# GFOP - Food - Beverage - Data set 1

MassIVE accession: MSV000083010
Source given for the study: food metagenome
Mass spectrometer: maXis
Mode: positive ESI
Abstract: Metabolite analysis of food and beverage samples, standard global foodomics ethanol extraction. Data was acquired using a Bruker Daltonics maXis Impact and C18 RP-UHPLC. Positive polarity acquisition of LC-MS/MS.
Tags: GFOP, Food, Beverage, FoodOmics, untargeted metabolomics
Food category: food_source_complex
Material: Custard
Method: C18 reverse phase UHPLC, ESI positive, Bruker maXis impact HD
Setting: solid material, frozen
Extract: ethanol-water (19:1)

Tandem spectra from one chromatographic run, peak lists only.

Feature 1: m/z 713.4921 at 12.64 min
big peaks: [713.492]
small peaks: [309.286 310.287 311.298 397.338 573.489 591.553 643.529 644.546 710.551 710.626 711.437 711.536]

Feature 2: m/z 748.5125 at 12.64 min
big peaks: [748.514]
mid-size peaks: [745.604 746.527 746.608]
small peaks: [309.281 337.317 338.315 677.548]

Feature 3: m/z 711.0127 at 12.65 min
big peaks: [309.282 311.301]
mid-size peaks: [310.285 312.298 397.335 407.325 643.539 644.540]
small peaks: [95.085]

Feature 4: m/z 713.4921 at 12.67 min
big peaks: [713.492]
small peaks: [109.103 309.287 310.282 311.300 312.306 391.207 573.495 643.536 644.536 710.550 711.441 711.519 711.566]

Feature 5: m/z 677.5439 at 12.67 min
big peaks: [677.545]
mid-size peaks: [421.296 523.484 545.462]
small peaks: [155.071 184.074 211.210 327.259 383.325 449.328 524.484 525.496 546.462 675.526]

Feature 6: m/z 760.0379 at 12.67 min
big peaks: [757.604 760.036]
mid-size peaks: [309.282 311.298 623.513 757.523 758.022 758.517]
small peaks: [310.288 312.303 319.228 624.522 756.602 757.005]

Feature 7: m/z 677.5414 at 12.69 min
big peaks: [677.542]
mid-size peaks: [155.070 421.301 523.480 545.463 675.525]
small peaks: [184.078 211.209 327.258 355.291 422.299 449.326 524.482 546.465]

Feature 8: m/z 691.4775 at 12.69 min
big peaks: [691.478]
small peaks: [309.283 310.293 311.300 312.306 688.566 689.460]

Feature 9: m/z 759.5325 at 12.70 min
big peaks: [757.606 759.534]
mid-size peaks: [309.282 311.298 623.516 756.593 757.518 758.018]
small peaks: [312.305 624.515 755.580 756.486]

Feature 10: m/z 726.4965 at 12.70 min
big peaks: [726.503]
mid-size peaks: [337.320 724.507]
small peaks: [273.192 411.354 439.384]

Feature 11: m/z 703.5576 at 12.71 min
big peaks: [703.558]
mid-size peaks: [421.302 549.497 550.504 571.477 701.544]
small peaks: [327.257 381.306 475.346 572.476 577.536 599.518 600.514 701.486]

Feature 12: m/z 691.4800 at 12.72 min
big peaks: [691.478]
small peaks: [309.284 311.261 311.299 312.305]

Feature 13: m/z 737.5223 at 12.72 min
big peaks: [737.521]
mid-size peaks: [309.282 311.301 735.505 736.006]
small peaks: [310.290 599.510 600.513 734.611 735.050]

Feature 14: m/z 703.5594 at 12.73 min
big peaks: [703.557]
mid-size peaks: [421.303 549.502 571.476 701.539]
small peaks: [125.022 155.071 327.261 409.338 550.495 572.472 577.529 599.512]

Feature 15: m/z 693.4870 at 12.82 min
big peaks: [693.487]
mid-size peaks: [311.297 691.471]
small peaks: [309.284 310.292 312.303 691.958]

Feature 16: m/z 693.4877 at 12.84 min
big peaks: [693.488]
mid-size peaks: [691.476]
small peaks: [309.285 311.297 691.987]

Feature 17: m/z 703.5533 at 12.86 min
big peaks: [703.555]
mid-size peaks: [577.523 599.509]
small peaks: [109.099 127.037 355.287 381.305 421.299 422.315 425.324 447.313 578.525 701.534]

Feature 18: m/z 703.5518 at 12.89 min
big peaks: [703.553]
mid-size peaks: [577.525 578.523 599.500]
small peaks: [355.286 381.306 421.297 422.299 447.313 600.512 701.479]

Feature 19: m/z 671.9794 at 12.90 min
big peaks: [671.977]
small peaks: [109.103 311.296 551.511 552.508 669.418 669.962 670.459]

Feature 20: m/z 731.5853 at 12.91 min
big peaks: [731.584]
mid-size peaks: [321.242 729.569]
small peaks: [293.217 322.247 411.349 412.355 439.383 447.312 448.314 475.344 615.501 643.529 644.534]

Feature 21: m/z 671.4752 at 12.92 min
big peaks: [671.476]
small peaks: [309.284 311.296 668.411 669.458 669.966]

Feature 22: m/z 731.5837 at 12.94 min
big peaks: [731.583]
mid-size peaks: [321.242 729.567]
small peaks: [293.210 322.245 323.256 411.350 439.384 447.311 475.343 477.356 615.498 617.515 643.529]

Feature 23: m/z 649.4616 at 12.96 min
big peaks: [649.459]
mid-size peaks: [646.517]
small peaks: [311.295 312.288 341.270 645.515 647.458 647.514 647.574]

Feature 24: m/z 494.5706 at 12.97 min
big peaks: [494.570]
small peaks: [492.522]

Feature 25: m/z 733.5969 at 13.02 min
big peaks: [731.582 733.597]
mid-size peaks: [321.241]
small peaks: [295.227 323.257 411.350 447.307 449.325 475.342 477.358 617.515 730.573]

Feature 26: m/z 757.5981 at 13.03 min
big peaks: [757.598]
mid-size peaks: [319.224]
small peaks: [184.074 321.241 323.258 437.362 438.367 475.340 477.353 501.354 641.516 691.547 755.458 755.581]

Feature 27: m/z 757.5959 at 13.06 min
big peaks: [757.597]
small peaks: [164.010 184.076 319.226 321.241 323.260 437.365 439.384 473.325 475.342 477.354 641.513 643.530 755.586]

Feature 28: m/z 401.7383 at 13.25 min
big peaks: [367.196]
mid-size peaks: [115.962 116.971 133.972 151.979 154.939 172.951 190.964 228.976 247.933 331.952 343.191 368.199 393.972]
